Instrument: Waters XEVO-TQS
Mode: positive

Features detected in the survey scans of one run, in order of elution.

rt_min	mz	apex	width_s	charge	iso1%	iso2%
4.67	128.494	2.7e6	39	-	-	-
4.67	134.258	2.7e6	69	-	-	-
4.67	134.322	2.6e6	18	-	-	-
4.67	166.277	2.1e6	12	-	-	-
4.67	222.820	2.1e6	35	-	-	-
4.71	161.026	6.6e6	8	-	-	-
4.71	161.154	5.8e6	14	-	-	-
4.71	160.577	4.4e6	20	-	-	-
4.71	161.218	4.3e6	41	-	-	-
4.71	221.027	4.1e6	45	-	-	-
4.71	87.956	3.9e6	47	-	-	-
4.71	113.765	3.4e6	165	-	-	-
4.71	133.617	2.0e6	29	-	-	-
4.71	237.612	1.9e6	10	-	-	-
4.74	148.730	3.2e6	55	-	-	-
4.74	145.977	3.0e6	35	-	-	-
4.74	293.256	3.0e6	35	-	-	-
4.74	145.913	2.8e6	49	-	-	-
4.74	235.371	2.6e6	43	-	-	-
4.74	251.891	2.0e6	8	-	-	-
4.78	145.593	4.8e6	41	-	-	-
4.78	195.029	3.4e6	96	-	-	-
4.78	223.140	2.9e6	47	-	-	-
4.78	165.700	2.9e6	16	-	-	-
4.78	224.101	2.8e6	16	-	-	-
4.78	179.084	2.7e6	22	-	-	-
4.78	194.901	2.7e6	47	-	-	-
4.78	234.282	2.0e6	29	-	-	-
4.81	149.179	4.5e6	39	-	-	-
4.81	134.066	3.7e6	82	-	-	-
4.81	149.051	3.2e6	49	-	-	-
4.81	195.349	3.0e6	45	-	-	-
4.81	236.780	3.0e6	31	-	-	-
4.81	217.377	2.7e6	43	-	-	-
4.81	179.020	2.6e6	41	-	-	-
4.81	234.795	2.5e6	18	-	-	-
4.81	277.184	2.0e6	14	-	-	-
4.84	100.765	3.4e6	116	-	-	-
4.84	178.956	2.6e6	71	-	-	-
4.84	178.892	2.4e6	33	-	-	-
